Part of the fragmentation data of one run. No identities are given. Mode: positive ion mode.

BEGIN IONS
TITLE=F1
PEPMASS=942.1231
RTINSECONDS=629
175.116 100
157.105 72
942.122 67
233.155 52
117.078 49
115.062 46
302.180 34
215.124 27
234.160 26
447.262 26
END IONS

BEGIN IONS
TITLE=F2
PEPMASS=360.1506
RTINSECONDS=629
105.021 100
163.059 41
106.023 20
91.043 5
164.065 4
164.905 3
313.170 3
200.099 3
274.124 2
END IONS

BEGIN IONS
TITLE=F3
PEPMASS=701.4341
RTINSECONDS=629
117.077 100
175.117 75
233.153 68
447.255 40
477.268 25
551.304 25
157.107 23
579.326 21
215.134 20
99.068 19
END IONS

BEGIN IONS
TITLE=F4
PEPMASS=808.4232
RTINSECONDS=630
175.103 100
233.136 62
117.071 60
157.095 53
808.425 35
99.060 29
158.067 21
115.053 20
234.136 18
738.428 18
END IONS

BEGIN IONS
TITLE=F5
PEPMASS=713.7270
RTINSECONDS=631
175.101 100
233.133 84
117.067 76
157.093 52
186.091 33
115.052 32
291.167 31
177.080 28
447.220 27
99.060 27
END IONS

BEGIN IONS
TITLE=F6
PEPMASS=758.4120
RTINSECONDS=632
117.068 100
233.135 97
175.102 92
157.094 75
445.162 63
505.252 43
115.053 41
447.222 38
755.713 33
433.203 32
END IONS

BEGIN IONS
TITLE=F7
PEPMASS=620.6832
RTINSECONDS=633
175.101 100
233.135 76
389.186 63
291.170 62
117.068 58
433.206 53
505.249 43
447.219 40
506.261 38
115.053 37
END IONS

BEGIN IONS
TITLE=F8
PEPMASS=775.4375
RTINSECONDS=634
117.068 100
175.101 91
233.134 58
157.093 50
327.151 26
115.054 23
133.063 22
291.166 22
99.058 19
579.276 19
END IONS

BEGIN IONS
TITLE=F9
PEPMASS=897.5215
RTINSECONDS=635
175.102 100
117.068 68
897.534 58
302.158 52
291.167 51
233.138 51
679.357 49
738.375 40
563.290 39
157.095 37
END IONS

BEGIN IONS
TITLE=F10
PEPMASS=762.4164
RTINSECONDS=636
117.068 100
175.102 65
157.094 53
233.136 42
759.410 42
291.166 33
115.054 30
759.729 29
445.158 27
177.079 26
END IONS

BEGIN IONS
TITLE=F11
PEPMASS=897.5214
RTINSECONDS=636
233.135 100
175.104 71
157.094 62
117.067 43
505.257 39
244.128 32
99.061 30
291.169 28
159.114 24
234.140 23
END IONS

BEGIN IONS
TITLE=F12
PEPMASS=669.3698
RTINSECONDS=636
175.102 100
233.135 44
117.069 44
291.165 33
157.096 29
186.093 22
491.237 21
197.082 18
563.268 17
407.237 17
END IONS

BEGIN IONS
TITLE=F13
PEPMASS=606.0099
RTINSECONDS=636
447.224 100
389.183 98
233.138 80
117.066 78
505.247 64
563.289 63
175.102 57
331.155 50
337.048 49
371.176 44
END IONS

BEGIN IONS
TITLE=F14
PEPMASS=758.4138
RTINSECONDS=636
175.102 100
117.067 83
233.135 82
157.094 70
445.159 40
447.222 39
291.168 38
273.139 36
99.062 34
133.060 29
END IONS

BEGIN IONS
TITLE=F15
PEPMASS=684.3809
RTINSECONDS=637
175.102 100
117.068 86
233.135 70
157.093 40
389.189 37
366.080 37
99.060 36
365.075 34
367.081 33
447.217 30
END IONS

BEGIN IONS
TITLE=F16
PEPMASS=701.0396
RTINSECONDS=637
175.101 100
233.135 85
117.068 52
157.093 34
186.091 32
505.251 32
291.166 30
197.078 24
679.348 23
667.324 22
END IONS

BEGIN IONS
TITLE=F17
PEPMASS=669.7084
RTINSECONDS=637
175.102 100
117.068 83
233.135 81
157.095 47
291.168 42
226.909 24
638.312 22
389.183 22
447.225 22
651.327 22
END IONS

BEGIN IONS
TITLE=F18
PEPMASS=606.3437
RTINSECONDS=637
447.218 100
233.132 82
389.186 82
117.067 76
175.104 70
505.256 67
563.293 66
115.053 55
448.224 49
409.198 45
END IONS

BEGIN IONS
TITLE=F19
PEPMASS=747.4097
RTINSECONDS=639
117.069 100
233.134 86
745.057 77
175.100 69
745.393 65
744.725 51
157.095 42
115.054 30
197.083 22
263.138 22
END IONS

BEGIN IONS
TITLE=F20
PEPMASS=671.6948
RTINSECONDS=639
175.099 100
233.134 73
117.068 66
157.094 55
115.051 55
463.212 52
405.182 50
186.091 44
563.283 35
447.221 35
END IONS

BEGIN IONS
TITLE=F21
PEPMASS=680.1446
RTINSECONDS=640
365.075 100
337.049 44
366.080 22
338.052 10
367.083 4
175.102 3
END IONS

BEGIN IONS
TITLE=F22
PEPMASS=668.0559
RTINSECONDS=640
117.067 100
233.133 99
175.100 83
637.313 39
115.051 35
157.092 34
621.318 33
579.275 22
405.177 21
447.219 19
END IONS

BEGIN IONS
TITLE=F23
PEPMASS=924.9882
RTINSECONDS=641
922.505 100
921.860 86
924.988 79
922.007 68
923.007 44
157.092 31
117.068 28
233.135 26
781.384 24
922.875 22
END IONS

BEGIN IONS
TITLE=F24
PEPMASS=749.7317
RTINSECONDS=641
175.103 100
233.135 87
117.068 50
115.052 41
133.062 34
157.094 29
709.355 27
223.098 19
177.081 19
267.129 19
END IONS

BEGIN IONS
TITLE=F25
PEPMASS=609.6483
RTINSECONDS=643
609.648 100
447.218 52
505.251 39
563.286 35
389.189 33
186.092 21
175.100 21
233.137 20
331.152 19
438.216 19
END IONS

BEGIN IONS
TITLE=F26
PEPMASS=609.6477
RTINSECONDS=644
609.648 100
447.220 59
505.255 35
389.186 34
117.068 34
233.132 30
175.101 28
563.284 22
186.091 22
337.051 21
END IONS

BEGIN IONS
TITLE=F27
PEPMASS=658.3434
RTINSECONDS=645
658.340 100
175.103 60
117.068 56
233.133 50
419.192 40
505.252 35
593.295 35
361.159 34
447.214 31
563.280 31
END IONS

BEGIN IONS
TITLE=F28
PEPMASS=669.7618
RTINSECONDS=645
233.153 100
175.115 91
117.078 70
157.106 53
389.220 34
447.256 32
579.326 30
463.251 29
115.063 28
505.293 28
END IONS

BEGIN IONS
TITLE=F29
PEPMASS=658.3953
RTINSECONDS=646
658.387 100
117.077 72
447.255 47
389.221 40
157.107 30
175.114 29
505.294 28
233.152 27
477.265 27
651.375 26
END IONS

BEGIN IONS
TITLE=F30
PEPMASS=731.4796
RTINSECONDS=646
175.115 100
117.077 62
157.107 55
291.193 55
233.154 54
108.071 21
115.063 21
87.030 18
405.216 18
337.089 15
END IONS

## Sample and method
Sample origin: Mus musculus
MS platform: maXis
Preparation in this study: Feces extracted overnight in 70:30 methanol-water, homogenized; C18 HPLC or UPLC with water-acetonitrile 0.1% formic acid gradient; Bruker maXis qTOF, positive-ion data-dependent MS/MS.
Strain: C57BL/6NHsd
Material: feces
Study: Letrozole Treated Mice Fecal Metabolome
Repository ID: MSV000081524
